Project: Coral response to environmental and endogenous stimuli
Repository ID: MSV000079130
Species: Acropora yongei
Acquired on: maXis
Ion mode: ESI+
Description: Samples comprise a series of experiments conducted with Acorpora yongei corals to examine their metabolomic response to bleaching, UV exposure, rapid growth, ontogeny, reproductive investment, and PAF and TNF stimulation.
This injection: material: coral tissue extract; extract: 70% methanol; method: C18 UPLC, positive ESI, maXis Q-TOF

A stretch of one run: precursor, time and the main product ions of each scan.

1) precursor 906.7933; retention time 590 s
158.9642, 0.13 | 226.9515, 0.58 | 284.9098, 0.12 | 362.9209, 0.50 | 367.9089, 0.12 | 430.9153, 1.00 | 431.9356, 0.18 | 498.8982, 0.30 | 566.8834, 0.30 | 634.8774, 0.14

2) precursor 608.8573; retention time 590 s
129.9880, 0.14 | 158.9675, 0.30 | 162.9476, 0.10 | 174.9509, 0.10 | 200.9514, 1.00 | 226.9514, 0.36 | 252.8679, 0.12 | 265.9585, 0.19 | 336.9257, 0.33 | 543.4425, 0.11

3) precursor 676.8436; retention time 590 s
200.9524, 0.29 | 226.9539, 0.25 | 227.9559, 0.20 | 336.9273, 1.00 | 362.9199, 0.34 | 401.9332, 0.27 | 404.9135, 0.77 | 472.9050, 0.27 | 540.8813, 0.22 | 576.3984, 0.21

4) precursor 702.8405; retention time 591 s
158.9634, 0.10 | 200.9584, 0.06 | 221.9799, 0.06 | 226.9508, 1.00 | 227.9582, 0.09 | 294.9381, 0.08 | 362.9244, 0.21 | 430.9141, 0.14 | 488.8964, 0.06 | 519.4264, 0.06

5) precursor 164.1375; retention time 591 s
93.0682, 0.12 | 106.0641, 0.12 | 107.0737, 0.12 | 120.0797, 0.38 | 122.0865, 0.19 | 134.0961, 1.00 | 135.1031, 0.91 | 148.1114, 0.38 | 149.1207, 0.16 | 150.1221, 0.12

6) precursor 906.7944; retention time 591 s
158.9644, 0.20 | 226.9503, 0.82 | 362.9240, 0.48 | 404.9107, 0.20 | 430.9123, 1.00 | 498.8970, 0.59 | 499.9006, 0.19 | 566.8804, 0.42 | 770.8488, 0.20 | 787.8256, 0.19

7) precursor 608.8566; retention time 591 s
132.9873, 0.14 | 174.9507, 0.12 | 200.9507, 1.00 | 226.9486, 0.29 | 268.9450, 0.13 | 310.9235, 0.12 | 317.8963, 0.12 | 336.9377, 0.12 | 362.9311, 0.19 | 379.9109, 0.21

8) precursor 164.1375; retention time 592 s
108.0800, 0.10 | 118.0653, 0.11 | 120.0798, 0.40 | 121.0859, 0.40 | 132.0836, 0.11 | 134.0956, 0.66 | 135.1034, 1.00 | 148.1103, 0.18 | 149.1196, 0.27 | 150.1244, 0.34

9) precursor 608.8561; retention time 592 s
158.9650, 0.22 | 200.9521, 0.90 | 226.9516, 0.27 | 265.9667, 0.16 | 266.9617, 0.20 | 268.9372, 0.20 | 336.9264, 1.00 | 337.9343, 0.14 | 362.9207, 0.15 | 404.9189, 0.61

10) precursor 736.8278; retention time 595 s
158.9629, 0.37 | 184.0702, 0.40 | 200.9568, 0.20 | 226.9534, 1.00 | 275.1329, 0.20 | 310.9242, 0.19 | 318.2803, 0.19 | 336.9305, 0.21 | 362.9316, 0.47 | 430.9162, 0.26

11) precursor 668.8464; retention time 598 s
158.9675, 0.26 | 226.9491, 1.00 | 294.9482, 0.24 | 362.9227, 0.29 | 394.8853, 0.19 | 396.8969, 0.18 | 398.9002, 0.14 | 404.9301, 0.18 | 430.9116, 0.30 | 431.9083, 0.15

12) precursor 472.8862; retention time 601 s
197.9740, 0.22 | 198.9861, 0.14 | 200.9525, 1.00 | 226.9499, 0.25 | 243.9406, 0.13 | 267.9740, 0.15 | 306.9053, 0.14 | 336.9315, 0.19 | 442.3297, 0.18 | 471.2775, 0.18

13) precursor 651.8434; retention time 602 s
123.0392, 0.14 | 158.9633, 0.17 | 200.9530, 0.23 | 226.9499, 1.00 | 227.9560, 0.19 | 243.9417, 0.20 | 265.9576, 0.25 | 311.2713, 0.14 | 362.8647, 0.15 | 379.9113, 0.14

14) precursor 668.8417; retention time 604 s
158.9660, 0.25 | 226.9501, 1.00 | 292.2152, 0.18 | 311.9388, 0.20 | 362.9224, 0.20 | 379.9267, 0.20 | 430.9090, 0.32 | 532.8842, 0.18 | 566.9003, 0.22 | 570.8788, 0.18

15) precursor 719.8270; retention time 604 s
200.9539, 0.25 | 226.9519, 1.00 | 242.9244, 0.24 | 243.9420, 0.27 | 310.9240, 0.23 | 356.2607, 0.17 | 363.9345, 0.33 | 378.9032, 0.25 | 379.9137, 0.41 | 447.8959, 0.21

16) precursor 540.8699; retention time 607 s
129.9851, 0.19 | 158.9623, 0.35 | 200.9516, 1.00 | 226.9515, 0.42 | 243.9229, 0.16 | 249.9113, 0.17 | 265.9673, 0.16 | 270.9655, 0.17 | 272.9122, 0.15 | 320.8592, 0.18

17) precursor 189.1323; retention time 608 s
107.0873, 0.19 | 134.0976, 0.63 | 135.1028, 0.22 | 145.0765, 0.17 | 148.1173, 0.18 | 149.1193, 1.00 | 160.1136, 0.34 | 172.0986, 0.17 | 173.1197, 0.19 | 189.1363, 0.21

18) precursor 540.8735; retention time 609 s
105.0700, 0.15 | 129.9861, 0.14 | 135.0060, 0.14 | 158.9588, 0.24 | 197.9729, 0.21 | 200.9496, 1.00 | 226.9487, 0.32 | 265.9630, 0.16 | 304.1589, 0.17 | 336.9309, 0.23

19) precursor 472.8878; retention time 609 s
129.9884, 0.27 | 134.9980, 0.22 | 176.9326, 0.16 | 200.9510, 1.00 | 226.9483, 0.14 | 269.9569, 0.16 | 273.1117, 0.16 | 311.9410, 0.15 | 336.9256, 0.34 | 471.3326, 0.23

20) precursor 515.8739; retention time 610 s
107.9684, 0.20 | 158.9623, 0.60 | 158.9904, 0.16 | 174.9422, 0.20 | 195.1020, 0.18 | 226.9500, 1.00 | 227.9520, 0.16 | 243.9365, 0.46 | 270.3232, 0.17 | 513.3918, 0.22

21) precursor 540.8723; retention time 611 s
129.9860, 0.21 | 135.0028, 0.15 | 158.9632, 0.26 | 200.9517, 1.00 | 226.9481, 0.22 | 230.9181, 0.14 | 243.9356, 0.13 | 269.8619, 0.12 | 336.9282, 0.19 | 383.8958, 0.12

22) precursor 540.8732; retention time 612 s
129.9866, 0.19 | 135.1234, 0.13 | 158.9673, 0.13 | 188.0133, 0.12 | 197.9758, 0.15 | 200.9512, 1.00 | 226.9486, 0.19 | 336.9199, 0.12 | 407.2484, 0.11 | 506.8093, 0.13

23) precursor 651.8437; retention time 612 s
158.9619, 0.18 | 200.9457, 0.31 | 226.9520, 1.00 | 243.9368, 0.36 | 265.9590, 0.20 | 294.9472, 0.17 | 308.8849, 0.17 | 336.9216, 0.21 | 396.9407, 0.18 | 649.4443, 0.29

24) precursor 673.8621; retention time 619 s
129.9877, 0.16 | 158.9632, 0.28 | 200.9509, 1.00 | 226.9503, 0.53 | 227.9495, 0.13 | 265.9632, 0.40 | 268.9578, 0.14 | 336.9261, 0.35 | 393.2846, 0.13 | 507.8436, 0.14

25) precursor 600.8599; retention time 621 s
158.9624, 0.24 | 226.9504, 1.00 | 242.9198, 0.17 | 344.2567, 0.16 | 430.9073, 0.19 | 431.9188, 0.20 | 446.8753, 0.15 | 484.7689, 0.18 | 498.9080, 0.18 | 499.0297, 0.17

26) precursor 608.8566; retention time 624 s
200.9497, 1.00 | 226.9524, 0.69 | 265.9542, 0.24 | 270.9774, 0.37 | 336.9236, 0.66 | 340.9124, 0.27 | 350.2426, 0.24 | 362.9241, 0.37 | 404.9178, 0.70 | 447.9156, 0.25

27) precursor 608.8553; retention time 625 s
106.9534, 0.19 | 158.9664, 0.33 | 197.0813, 0.19 | 197.9745, 0.25 | 200.9505, 1.00 | 219.1073, 0.22 | 226.9528, 0.23 | 294.9361, 0.29 | 336.9261, 0.28 | 605.9069, 0.19

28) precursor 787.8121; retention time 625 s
158.9662, 0.31 | 184.0688, 0.20 | 200.9576, 0.37 | 226.9494, 1.00 | 242.9374, 0.32 | 310.9236, 0.22 | 362.9199, 0.24 | 378.9104, 0.27 | 446.9066, 0.24 | 447.9008, 0.23

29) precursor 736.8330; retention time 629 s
158.9640, 0.24 | 200.9485, 0.30 | 226.9503, 1.00 | 251.0890, 0.19 | 259.9226, 0.19 | 294.9270, 0.19 | 362.9171, 0.45 | 430.9179, 0.27 | 498.9040, 0.21 | 570.8446, 0.18

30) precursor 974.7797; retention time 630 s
158.9625, 0.35 | 226.9515, 0.70 | 265.9597, 0.33 | 302.2195, 0.17 | 362.9242, 0.36 | 430.9135, 1.00 | 498.8993, 0.29 | 566.8906, 0.65 | 634.8661, 0.23 | 702.8726, 0.23

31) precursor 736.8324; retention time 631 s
226.9507, 1.00 | 242.9227, 0.18 | 243.9476, 0.22 | 306.2461, 0.18 | 362.9211, 0.44 | 430.9137, 0.53 | 464.8969, 0.24 | 566.8884, 0.21 | 599.8674, 0.18 | 689.3429, 0.17

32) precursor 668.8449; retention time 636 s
158.9633, 0.40 | 226.9521, 1.00 | 227.9081, 0.18 | 265.9611, 0.27 | 294.9284, 0.19 | 336.9228, 0.25 | 362.9213, 0.37 | 383.1808, 0.19 | 430.9160, 0.47 | 498.8995, 0.19

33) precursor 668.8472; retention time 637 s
158.9667, 0.29 | 200.9526, 0.18 | 226.9487, 1.00 | 229.7408, 0.15 | 362.9258, 0.36 | 395.8859, 0.16 | 430.9059, 0.52 | 498.9193, 0.29 | 566.8794, 0.21 | 634.8956, 0.25

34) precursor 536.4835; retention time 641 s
129.9868, 0.12 | 158.9640, 0.16 | 177.1666, 0.08 | 250.2523, 0.11 | 256.2575, 0.10 | 262.2523, 1.00 | 263.2548, 0.17 | 280.2624, 0.22 | 281.2664, 0.09 | 282.2827, 0.08

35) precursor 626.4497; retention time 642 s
200.9516, 0.20 | 216.9235, 0.29 | 218.9183, 0.48 | 226.9495, 0.51 | 311.3069, 0.21 | 363.9502, 0.21 | 558.4852, 1.00 | 559.4875, 0.83 | 560.4874, 0.61 | 624.4653, 0.30

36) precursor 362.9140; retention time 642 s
90.9780, 0.19 | 158.9626, 1.00 | 191.0685, 0.18 | 215.0439, 0.24 | 226.9497, 0.49 | 230.0628, 0.21 | 232.0649, 0.21 | 233.0664, 0.25 | 242.0582, 0.35 | 345.1443, 0.21

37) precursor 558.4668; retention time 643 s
158.9617, 1.00 | 200.9524, 0.79 | 216.9196, 0.74 | 218.9132, 0.31 | 226.9484, 0.75 | 228.9610, 0.34 | 230.9291, 0.43 | 243.1686, 0.34 | 358.1495, 0.34 | 501.4568, 0.36

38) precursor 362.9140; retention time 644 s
90.9772, 0.47 | 149.0173, 0.12 | 158.9638, 1.00 | 169.0447, 0.11 | 210.0994, 0.12 | 226.9536, 0.12 | 228.0282, 0.12 | 230.0575, 0.29 | 232.0583, 0.21 | 245.0743, 0.11

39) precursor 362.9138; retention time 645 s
90.9749, 0.20 | 158.9631, 1.00 | 163.0594, 0.17 | 166.0898, 0.21 | 203.0035, 0.17 | 226.9453, 0.46 | 230.0602, 0.27 | 231.0644, 0.17 | 240.0531, 0.17 | 295.1176, 0.21

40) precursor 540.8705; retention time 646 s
132.9829, 0.14 | 135.0078, 0.16 | 158.9653, 0.23 | 200.9518, 1.00 | 202.9979, 0.13 | 226.9543, 0.33 | 243.9416, 0.14 | 265.9673, 0.14 | 275.0666, 0.13 | 475.3163, 0.15

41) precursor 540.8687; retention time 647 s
129.9877, 0.23 | 132.9669, 0.13 | 134.9995, 0.26 | 158.9646, 0.21 | 175.0380, 0.16 | 200.9508, 1.00 | 202.9556, 0.18 | 226.9586, 0.22 | 265.9612, 0.21 | 269.0860, 0.13

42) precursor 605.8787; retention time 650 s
129.9921, 0.15 | 158.9600, 0.27 | 197.9742, 0.18 | 200.9496, 1.00 | 221.9699, 0.18 | 226.9487, 0.32 | 249.1207, 0.14 | 265.9605, 0.76 | 360.0587, 0.14 | 501.3058, 0.14

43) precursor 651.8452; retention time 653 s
106.9499, 0.20 | 129.9888, 0.22 | 158.9604, 0.53 | 197.9707, 0.18 | 200.9501, 0.22 | 226.9524, 1.00 | 242.9240, 0.29 | 265.9630, 0.19 | 362.9261, 0.29 | 396.8808, 0.23

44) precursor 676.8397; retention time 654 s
200.9536, 0.48 | 226.9512, 0.60 | 265.9633, 0.35 | 336.9266, 1.00 | 362.9207, 0.28 | 401.9359, 0.24 | 404.9082, 0.43 | 430.9314, 0.20 | 469.9239, 0.23 | 472.9066, 0.63

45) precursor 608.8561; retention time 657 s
129.9888, 0.11 | 158.9626, 0.14 | 193.1146, 0.08 | 200.9522, 1.00 | 201.1051, 0.10 | 226.9468, 0.45 | 244.9214, 0.08 | 268.9423, 0.09 | 295.9520, 0.09 | 336.9262, 0.40

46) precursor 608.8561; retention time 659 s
129.9865, 0.10 | 130.9961, 0.11 | 158.9685, 0.12 | 197.9765, 0.28 | 200.9504, 1.00 | 226.9539, 0.33 | 266.9647, 0.11 | 270.9673, 0.10 | 298.9178, 0.11 | 503.9012, 0.11

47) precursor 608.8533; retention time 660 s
200.9520, 1.00 | 226.9501, 0.36 | 243.9386, 0.11 | 265.9654, 0.33 | 266.9666, 0.19 | 336.9279, 0.61 | 375.9305, 0.15 | 404.9134, 0.37 | 469.9258, 0.10 | 576.3941, 0.11

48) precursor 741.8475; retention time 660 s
158.9658, 0.59 | 200.9553, 0.54 | 226.9522, 1.00 | 244.9530, 0.18 | 265.9614, 0.62 | 336.9303, 0.68 | 404.9153, 0.21 | 420.8751, 0.20 | 487.0685, 0.23 | 647.8977, 0.21

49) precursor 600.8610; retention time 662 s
158.9609, 0.35 | 226.9504, 1.00 | 226.9978, 0.21 | 294.9321, 0.15 | 301.1783, 0.15 | 319.2633, 0.15 | 327.9411, 0.14 | 362.9253, 0.60 | 430.9098, 0.30 | 598.3998, 0.14

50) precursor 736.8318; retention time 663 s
158.9614, 0.30 | 226.9503, 1.00 | 294.9345, 0.24 | 327.0039, 0.17 | 362.9179, 0.34 | 363.9373, 0.17 | 430.9046, 0.39 | 566.9002, 0.23 | 634.8679, 0.24 | 733.5408, 0.18

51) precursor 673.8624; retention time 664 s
158.9626, 0.43 | 200.9506, 1.00 | 226.9503, 0.58 | 265.9600, 0.59 | 270.9856, 0.25 | 336.9241, 0.43 | 362.9289, 0.25 | 380.2408, 0.23 | 570.8738, 0.20 | 620.9155, 0.27

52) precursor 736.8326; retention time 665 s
158.9642, 0.16 | 226.9525, 1.00 | 242.9277, 0.16 | 294.9413, 0.24 | 310.9979, 0.17 | 343.2684, 0.16 | 354.8839, 0.15 | 362.9260, 0.67 | 430.9102, 0.23 | 634.9178, 0.17

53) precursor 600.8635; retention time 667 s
164.9867, 0.14 | 226.9516, 1.00 | 242.9330, 0.15 | 326.9013, 0.13 | 362.9285, 0.48 | 363.9392, 0.13 | 430.9153, 0.44 | 498.9044, 0.21 | 566.8842, 0.22 | 567.9028, 0.14

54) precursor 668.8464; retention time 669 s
158.9635, 0.40 | 226.9522, 1.00 | 228.9628, 0.14 | 265.9573, 0.27 | 294.9296, 0.22 | 362.9273, 0.25 | 430.9131, 0.33 | 544.8843, 0.16 | 566.8909, 0.19 | 634.8940, 0.14

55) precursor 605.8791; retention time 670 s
129.9907, 0.27 | 200.9491, 1.00 | 221.9616, 0.18 | 226.9489, 0.59 | 243.9344, 0.18 | 265.9611, 0.84 | 294.9353, 0.21 | 336.9315, 0.33 | 471.2923, 0.18 | 603.4112, 0.24

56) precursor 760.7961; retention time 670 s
151.1304, 0.15 | 158.9634, 0.20 | 184.0712, 0.14 | 216.9201, 0.33 | 226.9506, 1.00 | 270.9809, 0.24 | 352.8958, 0.16 | 420.8918, 0.25 | 430.9171, 0.19 | 472.9000, 0.18

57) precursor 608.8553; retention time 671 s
129.9878, 0.15 | 158.9649, 0.30 | 200.9528, 1.00 | 201.9566, 0.20 | 226.9494, 0.44 | 265.9633, 0.30 | 266.9645, 0.12 | 336.9253, 0.23 | 403.1499, 0.12 | 582.8857, 0.12

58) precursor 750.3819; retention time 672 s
203.0662, 0.14 | 216.9216, 0.17 | 226.9544, 0.28 | 270.9828, 0.14 | 300.8930, 0.16 | 566.8835, 0.23 | 709.3793, 1.00 | 710.3874, 0.46 | 711.3802, 0.53 | 712.3757, 0.44

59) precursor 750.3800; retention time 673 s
226.9494, 0.25 | 265.9683, 0.10 | 336.9346, 0.16 | 420.9171, 0.11 | 470.9458, 0.11 | 472.8980, 0.14 | 709.3832, 1.00 | 710.3835, 0.75 | 711.3832, 0.71 | 712.3812, 0.14

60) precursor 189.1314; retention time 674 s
119.0700, 0.20 | 121.0828, 0.15 | 122.9624, 0.15 | 134.0972, 0.79 | 135.0938, 0.18 | 148.1106, 0.18 | 149.1209, 1.00 | 159.0976, 0.20 | 160.1128, 0.19 | 174.0892, 0.15
